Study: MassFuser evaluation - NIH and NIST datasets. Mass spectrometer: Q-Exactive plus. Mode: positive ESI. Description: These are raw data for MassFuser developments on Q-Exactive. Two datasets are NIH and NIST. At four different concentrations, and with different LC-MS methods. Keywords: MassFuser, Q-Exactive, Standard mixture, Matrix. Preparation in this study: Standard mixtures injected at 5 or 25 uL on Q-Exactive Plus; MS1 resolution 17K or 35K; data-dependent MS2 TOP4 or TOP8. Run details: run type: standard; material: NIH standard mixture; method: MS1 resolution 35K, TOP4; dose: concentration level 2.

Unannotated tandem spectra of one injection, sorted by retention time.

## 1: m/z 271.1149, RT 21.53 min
62.983 <3>;
110.955 <4>;
124.088 <4>;
135.003 <29>;
225.111 <7>;
231.125 <4>;
271.115 <100>

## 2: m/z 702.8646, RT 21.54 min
90.977 <53>;
158.964 <61>;
226.952 <100>;
294.940 <6>;
362.928 <15>;
393.704 <5>;
650.120 <4>

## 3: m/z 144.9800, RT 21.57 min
62.929 <15>;
103.956 <11>;
121.966 <100>;
144.982 <4>

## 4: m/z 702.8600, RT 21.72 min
90.977 <53>;
158.964 <65>;
226.952 <100>;
362.927 <18>;
641.470 <4>

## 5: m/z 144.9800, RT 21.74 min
62.929 <16>;
103.956 <11>;
121.966 <100>

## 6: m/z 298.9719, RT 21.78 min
90.977 <34>;
162.998 <100>;
184.889 <4>;
230.986 <4>

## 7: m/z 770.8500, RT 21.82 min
90.977 <45>;
144.855 <5>;
158.964 <54>;
226.952 <100>;
255.936 <6>;
335.923 <6>;
362.927 <9>;
529.606 <6>

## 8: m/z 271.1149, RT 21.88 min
135.003 <28>;
162.998 <5>;
225.110 <5>;
271.115 <100>

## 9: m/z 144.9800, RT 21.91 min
62.929 <16>;
103.956 <11>;
121.966 <100>;
144.982 <4>

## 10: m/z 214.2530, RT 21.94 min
213.113 <5>;
214.117 <18>;
214.135 <4>;
214.253 <100>

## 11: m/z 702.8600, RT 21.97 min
59.050 <4>;
90.977 <65>;
158.964 <70>;
226.952 <100>;
362.929 <9>

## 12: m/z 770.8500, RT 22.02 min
90.976 <46>;
109.100 <5>;
158.964 <53>;
178.118 <7>;
225.790 <6>;
226.952 <100>;
362.923 <8>;
413.760 <6>;
441.269 <6>;
512.016 <6>;
589.829 <6>;
633.018 <7>

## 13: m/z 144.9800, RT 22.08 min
62.929 <16>;
103.956 <11>;
121.966 <100>

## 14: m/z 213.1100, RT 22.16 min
88.076 <3>;
95.909 <2>;
119.061 <3>;
157.084 <2>;
166.832 <2>;
182.165 <2>;
213.113 <100>

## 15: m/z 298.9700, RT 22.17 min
90.977 <33>;
162.998 <100>;
184.889 <4>;
230.986 <4>

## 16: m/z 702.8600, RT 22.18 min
90.977 <48>;
158.964 <56>;
226.952 <100>;
362.926 <14>

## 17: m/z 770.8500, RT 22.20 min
72.946 <4>;
90.977 <50>;
158.964 <63>;
169.106 <5>;
226.952 <100>;
362.928 <10>;
411.704 <7>;
430.914 <7>;
670.522 <6>

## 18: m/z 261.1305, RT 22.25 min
53.045 <2>;
58.066 <12>;
107.967 <3>;
166.172 <3>;
190.029 <3>;
261.131 <100>

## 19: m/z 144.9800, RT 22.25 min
62.929 <17>;
103.956 <12>;
121.966 <100>;
144.982 <4>

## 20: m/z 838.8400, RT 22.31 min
58.888 <5>;
69.030 <6>;
90.977 <57>;
111.920 <7>;
129.104 <7>;
158.964 <49>;
226.952 <100>;
362.926 <15>

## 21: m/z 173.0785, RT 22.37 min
58.964 <2>;
60.045 <3>;
130.062 <15>;
131.082 <19>;
173.078 <100>

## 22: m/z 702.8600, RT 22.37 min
59.050 <4>;
90.977 <49>;
158.964 <51>;
226.952 <100>;
362.929 <12>

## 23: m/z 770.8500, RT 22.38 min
90.977 <46>;
158.964 <68>;
226.952 <100>;
226.974 <4>;
362.928 <20>;
493.829 <4>

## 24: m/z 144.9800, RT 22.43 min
62.930 <17>;
103.956 <12>;
121.966 <100>

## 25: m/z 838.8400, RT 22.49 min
58.005 <5>;
90.977 <44>;
158.964 <53>;
226.951 <100>;
362.927 <23>;
430.913 <7>

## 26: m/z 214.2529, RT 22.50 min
83.048 <2>;
214.253 <100>

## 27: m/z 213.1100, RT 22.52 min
69.095 <2>;
88.076 <2>;
112.112 <2>;
119.060 <2>;
192.198 <2>;
213.114 <100>

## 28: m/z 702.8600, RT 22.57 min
59.050 <5>;
90.977 <51>;
158.964 <50>;
226.952 <100>;
294.938 <6>;
362.927 <5>;
401.487 <4>

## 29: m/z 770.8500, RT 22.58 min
90.977 <50>;
158.964 <62>;
181.897 <5>;
218.746 <6>;
226.952 <100>;
237.191 <6>;
336.228 <5>;
362.926 <9>;
713.071 <7>

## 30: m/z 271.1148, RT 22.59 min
56.971 <4>;
70.012 <4>;
120.059 <6>;
135.003 <43>;
162.998 <9>;
271.115 <100>

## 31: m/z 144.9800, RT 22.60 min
62.929 <16>;
103.956 <12>;
121.966 <100>

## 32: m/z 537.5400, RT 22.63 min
281.295 <31>;
282.251 <4>;
282.278 <100>;
283.282 <6>;
299.306 <19>;
537.537 <4>

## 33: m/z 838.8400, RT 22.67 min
90.977 <37>;
158.964 <53>;
226.952 <100>;
358.318 <5>;
362.926 <10>;
775.259 <6>;
800.395 <5>

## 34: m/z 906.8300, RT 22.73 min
62.929 <5>;
68.079 <6>;
90.977 <29>;
158.964 <45>;
226.952 <100>;
362.928 <12>;
430.909 <8>;
431.115 <6>;
445.770 <6>;
453.410 <6>;
780.556 <6>

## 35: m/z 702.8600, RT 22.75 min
90.977 <51>;
158.964 <56>;
226.952 <100>;
362.928 <13>

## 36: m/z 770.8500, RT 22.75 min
90.977 <40>;
158.964 <66>;
226.952 <100>;
362.926 <12>;
430.917 <5>

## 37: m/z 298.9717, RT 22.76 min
90.977 <37>;
162.998 <100>

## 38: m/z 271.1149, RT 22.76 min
82.111 <3>;
135.003 <36>;
162.998 <6>;
170.153 <3>;
231.125 <3>;
271.115 <100>

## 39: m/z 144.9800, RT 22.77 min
62.929 <16>;
103.956 <12>;
121.966 <100>

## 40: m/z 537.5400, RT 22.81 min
281.294 <24>;
282.279 <100>;
299.305 <19>;
425.277 <4>

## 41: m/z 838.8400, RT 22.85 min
90.977 <34>;
158.964 <48>;
193.915 <4>;
226.952 <100>;
362.928 <23>;
430.914 <6>;
837.156 <5>

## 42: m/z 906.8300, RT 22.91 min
68.989 <5>;
90.977 <49>;
105.100 <6>;
158.964 <40>;
226.952 <100>;
235.771 <7>;
277.236 <7>;
282.964 <7>;
362.926 <12>;
430.913 <7>;
548.282 <7>;
592.772 <7>;
817.120 <7>

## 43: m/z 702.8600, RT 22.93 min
90.977 <56>;
158.964 <76>;
226.952 <100>;
362.926 <14>

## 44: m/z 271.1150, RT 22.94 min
135.003 <23>;
162.998 <11>;
230.139 <4>;
271.115 <100>

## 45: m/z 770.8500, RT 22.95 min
90.977 <41>;
158.964 <53>;
226.952 <100>;
362.927 <14>

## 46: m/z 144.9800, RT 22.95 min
62.929 <15>;
103.956 <12>;
121.966 <100>

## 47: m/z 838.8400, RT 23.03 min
90.977 <37>;
158.964 <43>;
226.952 <100>;
294.938 <5>;
362.926 <17>;
373.920 <5>;
430.915 <16>
